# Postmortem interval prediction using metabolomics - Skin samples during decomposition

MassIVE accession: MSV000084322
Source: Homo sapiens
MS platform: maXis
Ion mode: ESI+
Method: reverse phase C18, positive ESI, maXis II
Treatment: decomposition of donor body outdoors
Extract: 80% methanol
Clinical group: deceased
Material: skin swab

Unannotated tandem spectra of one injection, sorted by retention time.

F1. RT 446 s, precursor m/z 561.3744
207.128;37  249.147;35  267.151;33  313.274;25  322.136;25  335.222;17  501.366;21  559.359;31  559.412;26  561.375;100

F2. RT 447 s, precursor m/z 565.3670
207.094;29  406.233;38  438.237;23  519.357;25  562.323;27  562.391;25  563.301;29  563.344;99  563.393;100  565.359;77

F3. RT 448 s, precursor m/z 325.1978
109.099;71  123.041;62  123.109;86  231.210;51  236.114;67  243.207;52  269.143;51  279.070;54  279.221;100  323.180;65

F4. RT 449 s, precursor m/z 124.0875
105.959;24  124.085;100

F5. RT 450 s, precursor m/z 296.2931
125.098;20  163.099;23  189.079;18  189.109;23  277.168;19  277.212;22  279.201;18  279.236;20  294.203;23  296.294;100

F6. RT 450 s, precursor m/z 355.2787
197.028;7  213.116;6  263.227;10  283.263;7  319.305;9  332.326;6  339.288;11  353.239;7  353.268;17  355.279;100

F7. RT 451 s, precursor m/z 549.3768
215.127;6  233.078;8  283.106;6  321.239;7  337.106;28  338.088;6  378.269;6  547.290;6  547.359;23  549.377;100

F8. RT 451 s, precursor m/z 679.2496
337.102;60  338.106;16  365.085;14  365.134;100  366.135;23  367.143;6  675.475;13  676.457;16  677.418;19  677.475;24

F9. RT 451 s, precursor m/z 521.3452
127.094;16  153.091;15  181.122;21  195.124;15  223.152;16  366.212;16  377.266;45  519.363;29  519.409;17  521.341;100

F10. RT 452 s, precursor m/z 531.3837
231.127;21  275.142;86  313.270;68  327.262;24  341.295;25  499.425;21  510.392;23  513.383;40  528.406;22  529.371;100

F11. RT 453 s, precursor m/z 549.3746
207.052;5  235.095;7  251.121;18  267.152;6  337.065;9  337.101;10  338.107;20  357.224;5  547.346;20  549.370;100

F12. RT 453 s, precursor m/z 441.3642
109.104;52  203.172;43  215.123;40  235.172;38  279.228;48  293.213;46  321.226;37  421.249;38  423.363;100  425.302;38

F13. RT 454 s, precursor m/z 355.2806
96.093;11  97.045;10  99.063;11  112.079;11  123.082;12  265.262;10  278.255;10  331.304;23  353.245;24  355.280;100

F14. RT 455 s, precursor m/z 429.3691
95.084;20  255.199;21  298.271;25  409.332;23  411.312;29  411.350;38  412.364;30  427.268;23  427.313;48  429.371;100

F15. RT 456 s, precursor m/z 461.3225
195.095;32  275.267;46  409.303;32  441.367;46  443.334;40  445.362;39  459.307;32  459.334;49  459.380;60  461.320;100

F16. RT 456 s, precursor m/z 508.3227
197.068;15  249.139;20  313.272;13  327.188;14  448.303;18  465.306;26  505.319;31  505.377;16  506.345;14  508.318;100

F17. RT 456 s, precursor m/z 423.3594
175.145;49  246.229;57  265.253;50  279.210;48  279.232;58  297.236;45  403.317;45  405.349;57  408.346;57  421.306;100

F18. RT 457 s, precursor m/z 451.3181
95.087;13  169.047;10  283.255;14  431.354;21  433.361;12  448.324;30  449.235;12  449.307;49  449.339;55  451.321;100

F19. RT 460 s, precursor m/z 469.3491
81.029;21  157.088;21  159.099;30  265.253;21  279.244;39  365.297;21  425.330;53  451.372;23  453.276;43  453.342;100

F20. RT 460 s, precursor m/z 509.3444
102.058;11  161.117;14  229.101;12  263.204;18  339.181;11  339.285;27  471.318;11  493.402;12  507.357;27  509.346;100

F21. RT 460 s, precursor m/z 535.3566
187.116;5  197.080;6  211.090;5  419.218;5  493.323;18  494.338;6  532.328;6  532.379;4  533.373;26  535.357;100

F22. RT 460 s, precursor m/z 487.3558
213.109;24  222.750;21  231.127;32  233.188;30  329.165;26  369.280;22  393.318;21  469.360;48  485.300;24  485.342;100

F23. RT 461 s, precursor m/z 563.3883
165.083;21  207.097;18  207.134;100  208.138;21  251.125;28  266.149;16  267.156;27  298.138;40  561.409;15  563.390;84

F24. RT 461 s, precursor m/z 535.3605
197.080;4  339.282;5  377.264;4  493.311;7  494.317;6  519.346;5  532.369;7  533.321;11  533.379;14  535.361;100

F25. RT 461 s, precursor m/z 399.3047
97.065;8  109.098;8  133.105;6  143.071;15  239.243;6  240.236;10  291.232;7  397.294;20  397.341;11  399.305;100

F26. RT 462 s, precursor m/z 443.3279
135.103;11  159.102;16  205.146;11  245.228;12  425.344;24  427.343;17  441.280;20  441.320;42  441.352;32  443.324;100

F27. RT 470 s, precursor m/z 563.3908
165.089;15  207.100;25  207.135;100  247.236;15  249.142;17  265.243;18  267.159;33  283.242;17  298.140;25  563.393;75

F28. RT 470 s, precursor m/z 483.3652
173.121;43  174.123;30  201.115;35  229.089;29  229.150;41  265.252;27  445.304;38  463.369;26  481.346;78  483.370;100

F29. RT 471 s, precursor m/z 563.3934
207.134;32  251.126;25  265.239;13  267.157;10  283.227;10  283.263;12  298.131;24  560.434;10  561.389;20  563.392;100

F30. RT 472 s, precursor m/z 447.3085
109.098;6  167.065;15  265.178;6  303.233;100  304.206;6  304.238;25  305.235;6  445.231;19  445.339;8  445.358;8

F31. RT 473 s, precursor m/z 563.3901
207.136;30  208.146;11  225.106;10  249.144;9  251.129;22  265.255;11  267.156;10  298.142;19  561.384;9  563.386;100

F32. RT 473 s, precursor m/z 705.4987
184.073;57  337.092;14  365.139;59  540.465;24  575.319;15  575.365;24  702.478;20  702.513;15  703.472;45  705.492;100

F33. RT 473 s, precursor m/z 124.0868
123.082;13  124.087;100

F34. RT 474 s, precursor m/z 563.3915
97.103;4  163.147;6  207.104;12  207.136;15  225.115;6  265.250;9  281.136;6  561.361;11  561.419;12  563.393;100

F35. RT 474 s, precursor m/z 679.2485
113.098;5  229.124;7  337.103;88  338.107;10  353.256;4  365.087;14  365.135;100  366.132;11  565.386;5  677.441;14

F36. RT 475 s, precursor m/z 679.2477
274.176;5  337.102;56  338.098;8  339.114;7  365.137;100  366.136;17  447.305;5  604.421;6  677.445;21  677.476;13

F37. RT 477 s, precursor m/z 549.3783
81.065;14  195.130;17  249.142;28  278.224;14  337.109;66  338.116;23  533.389;15  547.325;49  547.360;49  549.380;100

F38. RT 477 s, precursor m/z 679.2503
175.132;4  291.217;4  311.243;5  337.106;29  338.109;14  339.102;4  365.134;100  366.141;24  677.392;9  677.467;16

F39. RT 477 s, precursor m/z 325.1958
93.055;6  109.091;8  200.174;6  213.175;7  247.259;6  264.226;7  283.258;7  309.272;7  323.148;9  325.198;100

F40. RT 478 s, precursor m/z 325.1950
109.102;5  135.120;6  164.115;8  191.187;7  195.156;5  199.124;6  247.242;8  265.248;14  323.276;6  325.200;100

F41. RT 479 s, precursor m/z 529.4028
97.065;22  190.157;13  227.131;34  245.136;19  253.139;17  509.392;20  510.335;14  510.375;18  527.350;17  529.404;100

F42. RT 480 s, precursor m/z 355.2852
113.125;25  162.083;37  222.069;34  251.221;33  331.302;100  332.297;47  335.290;26  336.237;29  349.250;28  353.177;30

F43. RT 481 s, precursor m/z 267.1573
97.102;48  121.104;76  211.198;100  248.154;93

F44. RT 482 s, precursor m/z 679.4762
337.106;43  338.104;8  365.135;100  366.131;21  389.249;7  461.251;10  676.467;9  677.413;19  677.484;9  679.473;66

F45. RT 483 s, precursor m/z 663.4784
117.090;20  175.138;27  233.171;22  293.216;17  353.267;16  547.349;23  660.460;17  661.414;28  661.478;35  663.469;100

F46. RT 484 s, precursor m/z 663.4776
117.091;62  233.078;37  233.175;38  293.211;37  353.274;36  365.127;46  575.384;59  645.476;38  661.433;89  661.472;100

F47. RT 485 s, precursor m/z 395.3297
125.133;80  173.119;23  175.154;21  228.177;31  253.200;37  271.204;29  311.215;21  377.332;21  393.349;22  395.327;100

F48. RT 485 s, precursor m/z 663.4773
97.064;11  223.133;10  233.180;16  269.099;10  313.281;10  367.240;11  421.251;9  547.363;13  661.454;22  663.474;100

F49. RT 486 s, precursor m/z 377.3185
109.088;13  121.106;22  211.147;14  249.152;15  251.159;15  264.196;15  303.231;16  360.310;12  375.286;33  377.321;100

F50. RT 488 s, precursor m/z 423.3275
123.116;15  185.141;18  237.056;14  239.139;15  251.230;15  263.236;17  279.190;14  289.279;14  406.337;16  423.325;100

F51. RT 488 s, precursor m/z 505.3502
170.126;9  201.132;10  237.031;11  249.112;9  298.238;10  365.140;11  463.362;25  481.357;12  489.341;11  505.350;100

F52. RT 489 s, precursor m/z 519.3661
99.083;42  137.096;61  181.082;100  183.134;42  184.054;47  252.126;51  265.210;64  275.193;50  480.326;46  517.368;62

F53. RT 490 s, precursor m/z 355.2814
177.135;11  222.055;20  257.228;7  275.094;7  300.265;8  319.203;12  331.303;9  353.213;14  353.269;9  355.280;100

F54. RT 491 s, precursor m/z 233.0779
233.041;18  233.075;100  233.182;9

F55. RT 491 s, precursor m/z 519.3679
175.099;6  181.092;9  209.108;6  221.116;8  251.252;7  275.202;7  503.322;6  517.334;19  517.392;12  519.363;100

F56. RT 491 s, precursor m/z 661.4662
117.094;18  209.110;15  319.223;21  347.212;14  419.237;15  573.377;35  658.500;22  659.460;24  659.506;18  661.460;100

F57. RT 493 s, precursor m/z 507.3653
123.079;4  195.095;4  229.143;7  251.125;4  313.239;4  319.235;4  505.292;7  505.345;6  505.382;4  507.365;100

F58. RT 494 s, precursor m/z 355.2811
109.105;8  121.105;10  179.144;10  227.122;8  230.134;12  251.270;8  287.150;10  331.275;15  331.311;16  355.284;100

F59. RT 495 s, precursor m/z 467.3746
96.081;7  99.003;8  123.113;6  239.236;10  263.232;8  279.234;11  447.340;7  465.271;13  465.340;17  467.371;100

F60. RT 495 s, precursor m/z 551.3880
229.150;12  236.208;12  293.207;9  295.214;10  339.086;10  531.375;12  531.406;13  548.402;12  549.375;56  551.389;100

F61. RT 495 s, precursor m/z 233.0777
111.985;3  151.189;5  215.114;6  215.149;5  233.079;100

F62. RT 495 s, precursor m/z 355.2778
184.079;5  222.058;6  225.165;5  246.212;5  247.238;5  300.198;5  331.299;14  353.223;6  353.281;6  355.281;100

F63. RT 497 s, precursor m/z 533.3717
195.103;8  227.134;4  233.052;3  238.171;3  245.140;4  251.128;3  266.247;4  339.299;5  531.370;14  533.377;100

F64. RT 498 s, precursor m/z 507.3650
109.096;16  227.139;21  239.148;13  251.125;19  387.290;15  433.294;15  505.299;18  505.364;19  505.414;22  507.359;100

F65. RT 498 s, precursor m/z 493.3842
193.166;6  293.127;8  339.288;7  350.358;6  401.326;10  475.383;10  476.387;6  477.310;7  491.358;11  493.391;100

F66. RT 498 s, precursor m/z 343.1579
84.085;20  105.031;30  163.074;100  164.079;24  184.073;11  189.050;10  270.081;13  341.256;27  341.287;18

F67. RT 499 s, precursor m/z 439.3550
123.082;8  150.137;9  175.139;7  206.136;6  233.186;10  235.168;6  287.236;12  363.370;7  421.328;6  439.350;100

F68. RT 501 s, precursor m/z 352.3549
88.115;11  91.053;8  169.132;9  195.161;7  201.160;8  225.153;8  293.181;7  312.303;9  313.326;8  352.359;100

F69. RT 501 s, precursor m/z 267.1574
139.058;16  153.168;26  249.158;12  251.198;4  265.127;21  267.156;100

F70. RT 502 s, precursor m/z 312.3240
88.997;4  97.070;4  105.038;4  115.076;4  139.115;4  149.046;5  171.137;4  277.182;4  310.142;3  312.323;100

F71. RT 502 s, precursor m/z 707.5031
209.115;9  337.103;45  349.153;11  365.132;27  366.141;14  437.231;10  465.270;8  591.386;22  705.466;17  707.503;100

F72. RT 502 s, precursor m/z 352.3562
118.044;18  149.137;30  198.188;13  225.078;20  226.203;13  240.061;15  313.308;12  333.204;39  333.317;16  352.360;100

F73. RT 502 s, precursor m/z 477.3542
127.114;19  149.091;14  153.125;13  191.176;14  265.246;15  267.155;14  279.231;32  455.341;14  475.374;20  477.349;100

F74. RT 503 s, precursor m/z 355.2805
91.045;14  95.081;12  113.062;10  189.130;15  283.289;11  312.322;26  353.073;12  353.258;17  353.286;18  355.278;100

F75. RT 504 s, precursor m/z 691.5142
267.111;10  377.268;10  410.195;11  433.269;11  519.355;9  561.373;23  575.401;19  576.363;10  689.480;29  691.508;100

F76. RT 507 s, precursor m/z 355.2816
95.048;6  97.101;8  125.114;6  159.107;5  304.320;6  317.177;7  353.256;6  353.312;4  353.346;5  355.281;100

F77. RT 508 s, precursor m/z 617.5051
177.128;4  231.180;4  261.178;5  319.221;21  320.239;10  335.220;6  393.280;5  614.447;10  615.456;27  617.508;100

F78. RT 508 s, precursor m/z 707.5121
337.096;18  365.134;100  366.138;21  447.198;20  447.238;14  563.362;12  577.351;14  705.445;16  705.484;17  707.504;93

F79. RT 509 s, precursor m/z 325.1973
97.102;11  200.177;9  208.103;5  237.133;7  238.114;6  280.226;7  283.263;6  321.734;3  323.169;8  325.198;100

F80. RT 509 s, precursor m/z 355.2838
161.052;3  242.180;7  296.053;8  297.292;8  329.065;3  333.318;8  339.275;5  353.281;6  355.280;100

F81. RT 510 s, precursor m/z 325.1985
155.068;9  163.095;7  239.150;12  269.138;6  283.266;7  323.219;5  323.257;5  323.291;6  325.203;100

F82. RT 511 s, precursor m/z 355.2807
216.156;5  283.266;5  335.229;5  353.339;5  355.281;100

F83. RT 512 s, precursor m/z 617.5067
259.237;7  279.229;8  319.223;42  320.229;11  321.248;8  525.461;7  614.379;7  614.439;7  615.464;100  617.508;94

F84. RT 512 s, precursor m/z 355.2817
81.063;5  95.086;8  175.158;9  181.163;5  275.273;5  279.237;7  293.218;4  353.251;8  353.382;7  355.282;100

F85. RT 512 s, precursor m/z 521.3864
99.046;11  264.162;10  351.245;10  352.291;12  505.319;14  507.294;12  518.425;13  519.353;19  519.404;13  521.390;100

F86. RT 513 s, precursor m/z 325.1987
135.117;10  150.137;5  211.120;3  213.083;6  243.208;4  249.166;5  263.173;2  265.129;4  306.226;5  325.202;100

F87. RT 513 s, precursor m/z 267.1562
93.069;22  152.054;15  165.085;15  197.194;17  210.094;25  227.073;11  267.155;100

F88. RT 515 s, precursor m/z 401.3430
191.177;14  205.138;12  221.191;11  275.264;19  365.327;11  381.370;12  383.319;13  385.334;12  399.270;56  399.306;100

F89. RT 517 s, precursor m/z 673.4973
254.174;7  303.186;5  303.223;6  319.226;12  333.209;9  346.214;5  375.250;6  487.353;7  671.488;46  673.499;100

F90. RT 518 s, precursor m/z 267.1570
95.088;13  109.103;9  171.102;13  186.122;13  205.104;11  231.209;10  249.158;8  249.192;11  265.159;12  267.154;100

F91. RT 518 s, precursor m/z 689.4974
101.093;24  115.075;21  117.089;27  175.135;20  291.216;19  319.229;39  559.363;21  573.359;18  687.477;58  689.507;100

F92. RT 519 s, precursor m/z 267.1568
205.179;6  249.212;11  250.151;7  267.155;100

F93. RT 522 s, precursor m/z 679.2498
227.130;7  337.102;54  339.109;6  365.071;8  365.133;100  366.145;27  507.368;6  676.446;7  677.452;15  677.531;6

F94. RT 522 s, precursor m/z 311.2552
100.086;11  113.101;13  211.167;22  277.204;9  294.247;11  309.203;12  311.251;100

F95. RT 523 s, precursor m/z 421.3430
83.090;16  173.131;28  175.141;19  191.141;22  203.178;14  217.162;64  218.154;21  234.175;16  259.195;17  421.337;100

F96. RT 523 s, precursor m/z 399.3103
99.122;65  111.113;57  125.097;77  230.291;80  245.197;49  255.187;74  273.209;100  327.288;72  339.319;71  397.306;75

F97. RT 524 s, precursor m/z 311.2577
160.115;25  253.223;20  275.202;18  291.266;7  292.205;15  293.191;12  295.194;13  309.082;17  309.256;21  311.258;100

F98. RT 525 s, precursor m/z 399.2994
109.099;37  183.179;100  196.993;40  229.142;40  255.193;97  362.998;52  383.260;61  383.342;52  397.307;63  397.341;54

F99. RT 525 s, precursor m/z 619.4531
305.246;13  313.271;15  365.196;17  603.464;17  604.425;12  616.454;13  616.497;18  617.393;39  617.479;100  619.454;94

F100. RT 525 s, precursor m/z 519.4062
173.119;34  204.117;37  208.119;37  211.089;32  216.150;44  275.070;38  294.694;39  481.371;52  501.500;34  517.388;100

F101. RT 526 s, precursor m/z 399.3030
111.042;10  174.112;6  255.196;8  269.029;8  365.321;5  395.837;6  397.246;6  397.305;7  397.376;8  399.308;100

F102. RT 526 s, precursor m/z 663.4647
327.082;25  353.268;30  365.111;23  439.194;47  495.252;44  551.315;30  607.390;43  660.439;25  661.465;56  663.461;100

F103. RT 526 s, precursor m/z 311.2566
142.132;77  165.124;91  197.109;100  215.128;98  241.165;95  253.235;89  278.851;36  293.197;98  293.224;86  309.171;59

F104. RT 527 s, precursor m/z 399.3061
81.078;9  85.060;9  124.090;6  139.151;10  185.126;8  222.127;7  273.199;7  383.321;8  397.266;7  399.303;100

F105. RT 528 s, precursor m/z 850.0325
180.147;25  191.176;24  277.220;27  355.036;27  615.383;25  621.422;30  675.982;38  807.989;100  847.523;63  847.580;67

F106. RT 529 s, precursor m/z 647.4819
337.103;100  339.281;28  353.259;9  629.465;17  631.483;12  631.508;9  644.541;9  645.473;32  645.535;8  647.491;79

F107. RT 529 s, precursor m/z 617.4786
151.113;40  319.207;42  323.260;47  333.193;39  411.366;49  595.425;41  614.464;38  615.426;86  615.475;84  615.501;100

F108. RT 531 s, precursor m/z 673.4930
313.254;16  319.206;16  335.219;11  350.257;9  361.233;12  411.355;9  617.498;15  670.484;12  671.496;61  673.495;100

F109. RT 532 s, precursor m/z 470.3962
186.115;12  285.222;14  327.312;14  411.365;21  429.308;14  429.376;100  430.376;28  467.360;13  468.272;13  468.366;14

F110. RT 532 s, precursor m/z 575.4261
189.138;42  261.107;91  295.235;52  297.284;59  298.291;41  337.104;73  365.089;50  365.124;44  573.411;100  573.459;57

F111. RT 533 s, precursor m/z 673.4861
229.136;24  295.097;23  365.140;21  375.251;23  384.217;24  417.216;29  559.405;22  670.476;45  671.374;25  671.480;100

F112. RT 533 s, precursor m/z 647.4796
185.136;7  275.202;13  337.101;100  391.249;14  629.459;7  644.472;8  644.518;21  645.368;8  645.464;35  647.483;86

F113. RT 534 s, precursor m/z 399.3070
175.025;28  197.193;23  235.233;16  292.302;46  309.317;100  310.298;62  310.331;30  356.264;26  397.221;16  397.356;20

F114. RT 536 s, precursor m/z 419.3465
239.149;5  275.199;4  296.240;5  324.339;5  400.351;4  417.220;3  417.289;4  417.344;9  417.376;4  419.345;100

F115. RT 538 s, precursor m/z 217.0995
216.099;23  217.104;100

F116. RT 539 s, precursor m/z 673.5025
309.222;8  316.236;8  335.211;15  417.204;10  461.342;9  483.362;8  670.521;10  671.495;36  671.553;11  673.500;100

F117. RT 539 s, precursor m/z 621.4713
293.218;21  307.223;14  323.298;19  337.277;37  505.355;31  506.381;13  618.446;20  619.403;19  619.456;32  621.472;100

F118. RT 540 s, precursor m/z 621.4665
313.275;23  323.293;23  337.256;24  337.273;26  379.235;20  505.347;20  533.380;16  619.415;24  619.520;17  621.465;100
